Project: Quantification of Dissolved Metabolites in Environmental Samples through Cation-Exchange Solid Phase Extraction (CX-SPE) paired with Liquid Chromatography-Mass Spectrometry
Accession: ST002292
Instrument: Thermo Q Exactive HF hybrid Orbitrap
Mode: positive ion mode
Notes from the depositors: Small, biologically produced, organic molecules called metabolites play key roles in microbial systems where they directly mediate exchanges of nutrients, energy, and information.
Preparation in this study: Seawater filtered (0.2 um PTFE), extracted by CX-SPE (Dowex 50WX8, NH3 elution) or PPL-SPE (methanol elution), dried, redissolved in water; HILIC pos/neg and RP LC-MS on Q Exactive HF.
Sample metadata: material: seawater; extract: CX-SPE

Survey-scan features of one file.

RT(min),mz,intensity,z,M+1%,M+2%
9.13,185.092,2.6e4,-,-,-
9.13,184.108,2.3e4,-,-,-
9.13,308.010,2.1e4,-,-,-
9.13,313.997,2.0e4,-,-,-
9.13,161.096,1.6e4,-,-,-
9.15,123.115,9.0e4,-,-,-
9.15,368.601,3.8e4,-,-,-
9.15,369.599,2.2e4,-,-,-
9.15,141.114,1.9e4,-,-,-
9.16,105.045,8.4e4,-,-,-
9.16,172.108,4.0e4,-,-,-
9.16,533.102,3.1e4,-,-,-
9.16,175.098,2.1e4,-,-,-
9.16,157.134,1.7e4,-,-,-
9.18,155.087,9.4e4,-,-,-
9.18,349.995,8.0e4,-,-,-
9.18,398.579,3.2e4,-,-,-
9.18,407.953,2.9e4,-,-,-
9.18,427.558,2.7e4,-,-,-
9.18,426.559,2.6e4,-,-,-
9.18,409.950,2.5e4,-,-,-
9.18,284.161,2.0e4,-,-,-
9.18,255.021,1.9e4,-,-,-
9.20,224.128,6.6e4,-,-,-
9.20,82.946,4.5e4,-,-,-
9.20,619.041,2.6e4,-,-,-
9.20,85.040,2.2e4,-,-,-
9.20,261.121,2.1e4,-,-,-
9.20,198.149,2.1e4,-,-,-
9.20,108.056,2.1e4,-,-,-
9.20,590.063,2.0e4,-,-,-
9.20,438.180,1.7e4,-,-,-
9.21,155.082,7.7e4,-,-,-
9.21,112.062,7.0e4,-,-,-
9.21,96.056,6.3e4,-,-,-
9.21,100.051,2.0e4,-,-,-
9.21,256.264,1.8e4,-,-,-
9.23,105.045,1.1e5,-,-,-
9.23,106.053,6.4e4,-,-,-
9.23,166.053,6.2e4,-,-,-
9.23,561.083,5.9e4,1,40,72
9.23,351.992,5.6e4,-,-,-
9.23,133.064,3.0e4,-,-,-
9.23,397.580,2.8e4,-,-,-
9.23,532.103,2.6e4,-,-,-
9.23,448.194,2.5e4,-,-,-
9.23,117.103,2.1e4,-,-,-
9.23,185.129,2.0e4,-,-,-
9.24,505.121,6.7e4,-,-,-
9.24,608.667,2.5e4,-,-,-
9.26,175.108,3.6e4,-,-,-
9.26,122.060,2.1e4,-,-,-
9.26,97.065,1.9e4,-,-,-
9.26,113.060,1.8e4,-,-,-
9.28,152.046,8.6e4,-,-,-
9.28,171.068,4.5e4,-,-,-
9.28,550.709,3.5e4,-,-,-
9.28,213.036,2.7e4,-,-,-
9.28,213.060,2.3e4,-,-,-
9.28,108.045,1.8e4,-,-,-
9.29,170.076,5.1e4,-,-,-
9.29,156.102,3.8e4,-,-,-
9.29,133.061,2.9e4,-,-,-
9.29,424.124,2.4e4,-,-,-
9.29,98.061,2.3e4,-,-,-
9.29,402.142,2.2e4,-,-,-
9.29,179.065,2.1e4,-,-,-
9.29,315.301,2.1e4,-,-,-
9.29,235.042,2.0e4,-,-,-
9.29,142.123,2.0e4,-,-,-
9.29,336.148,1.7e4,-,-,-
9.29,217.107,1.6e4,-,-,-
9.29,397.398,1.6e4,-,-,-
9.29,86.097,1.5e4,-,-,-
9.31,152.071,3.1e4,-,-,-
9.31,521.217,3.1e4,-,-,-
9.31,75.097,2.9e4,-,-,-
9.31,120.096,2.2e4,-,-,-
9.31,164.092,2.2e4,-,-,-
9.31,380.174,2.1e4,-,-,-
9.31,196.097,2.0e4,-,-,-
9.32,134.081,5.9e4,-,-,-
9.34,76.103,8.2e4,-,-,-
9.34,431.148,3.0e4,-,-,-
9.34,334.203,2.9e4,-,-,-
9.34,141.066,1.8e4,-,-,-
9.35,135.044,2.9e4,-,-,-
9.35,188.129,2.7e4,-,-,-
9.35,124.112,2.7e4,-,-,-
9.35,189.087,2.4e4,-,-,-
9.35,225.087,2.2e4,-,-,-
9.35,162.103,2.2e4,-,-,-
9.35,373.095,2.1e4,-,-,-
9.37,137.071,1.7e4,-,-,-
9.37,153.066,1.6e4,-,-,-
9.39,456.156,2.3e4,-,-,-
9.39,336.181,2.1e4,-,-,-
9.39,153.102,1.9e4,-,-,-
9.39,540.231,1.6e4,-,-,-
9.39,139.097,1.5e4,-,-,-
9.40,251.055,7.4e4,-,-,-
9.40,266.173,2.9e4,-,-,-
9.40,379.592,2.1e4,-,-,-
9.40,134.118,1.8e4,-,-,-
9.40,203.103,1.7e4,-,-,-
9.40,173.071,1.5e4,-,-,-
9.40,498.148,1.5e4,-,-,-
9.42,236.082,5.9e4,-,-,-
9.42,136.022,5.0e4,-,-,-
9.42,340.619,3.6e4,-,-,-
9.42,201.087,3.0e4,-,-,-
9.42,206.103,2.6e4,-,-,-
9.42,113.046,2.2e4,-,-,-
9.42,448.165,2.2e4,-,-,-
9.42,167.093,2.0e4,-,-,-
9.42,525.106,1.8e4,-,-,-
9.42,411.261,1.4e4,-,-,-
9.43,109.102,1.6e4,-,-,-
9.43,313.997,1.6e4,-,-,-
9.45,146.081,2.9e4,-,-,-
9.45,237.076,2.8e4,-,-,-
9.45,245.186,2.4e4,-,-,-
9.45,169.097,2.4e4,-,-,-
9.45,397.974,2.3e4,-,-,-
9.45,284.099,2.3e4,-,-,-
9.45,185.129,1.6e4,-,-,-
9.46,172.097,3.3e4,-,-,-
9.46,474.646,2.7e4,-,-,-
9.46,275.278,2.6e4,-,-,-
9.46,152.057,2.5e4,-,-,-
9.46,288.156,2.5e4,-,-,-
9.46,141.114,2.3e4,-,-,-
9.46,249.124,2.0e4,-,-,-
9.46,554.734,1.8e4,-,-,-
9.46,238.108,1.7e4,-,-,-
9.48,171.077,2.7e4,-,-,-
9.48,358.163,2.5e4,-,-,-
9.48,279.159,2.2e4,-,-,-
9.48,401.248,2.1e4,-,-,-
9.48,407.050,1.9e4,-,-,-
9.48,380.174,1.8e4,-,-,-
9.48,220.133,1.7e4,-,-,-
9.48,243.150,1.6e4,-,-,-
9.49,208.118,9.2e4,-,-,-
9.49,467.147,7.1e4,-,-,-
9.49,157.134,1.8e4,-,-,-
9.49,85.040,1.8e4,-,-,-
9.49,185.165,1.6e4,-,-,-
9.51,256.059,7.5e4,-,-,-
9.51,369.102,2.7e4,-,-,-
9.51,161.092,2.4e4,-,-,-
9.51,130.061,2.0e4,-,-,-
9.51,462.143,2.0e4,-,-,-
9.51,421.173,1.9e4,-,-,-
9.51,153.066,1.9e4,-,-,-
9.51,284.161,1.8e4,-,-,-
9.51,97.065,1.8e4,-,-,-
9.51,193.002,1.7e4,-,-,-
9.51,154.087,1.7e4,-,-,-
9.51,239.149,1.6e4,-,-,-
9.51,226.108,1.6e4,-,-,-
9.53,224.092,5.0e4,-,-,-
9.53,170.027,2.1e4,-,-,-
9.53,244.118,2.1e4,-,-,-
9.53,89.060,2.1e4,-,-,-
9.53,126.086,1.5e4,-,-,-
9.54,416.216,1.9e4,-,-,-
9.54,67.030,1.8e4,-,-,-
9.54,158.093,1.8e4,-,-,-
9.56,201.124,3.0e4,-,-,-
9.57,198.113,1.5e4,-,-,-
9.57,161.096,1.5e4,-,-,-
9.57,137.071,1.5e4,-,-,-
9.59,178.108,6.1e4,-,-,-
9.59,350.612,2.2e4,-,-,-
9.59,156.991,1.8e4,-,-,-
9.59,227.175,1.7e4,-,-,-
9.59,188.128,1.7e4,-,-,-
9.61,429.198,2.3e4,-,-,-
9.61,300.885,1.9e4,-,-,-
9.61,189.074,1.8e4,-,-,-
9.61,202.180,1.6e4,-,-,-
9.61,140.034,1.4e4,-,-,-
9.62,174.113,5.1e4,-,-,-
9.62,204.123,4.3e4,-,-,-
9.62,188.092,3.9e4,-,-,-
9.62,369.599,2.1e4,-,-,-
9.62,217.118,2.1e4,-,-,-
9.62,186.222,1.8e4,-,-,-
9.62,68.050,1.6e4,-,-,-
9.62,121.076,1.6e4,-,-,-
9.64,195.113,1.8e4,-,-,-
9.64,486.020,1.5e4,-,-,-
9.67,252.049,7.6e4,-,-,-
9.67,106.053,5.6e4,-,-,-
9.67,115.051,3.9e4,-,-,-
9.67,134.081,3.9e4,-,-,-
9.67,196.061,3.2e4,-,-,-
9.67,170.118,2.3e4,-,-,-
9.67,170.093,2.1e4,-,-,-
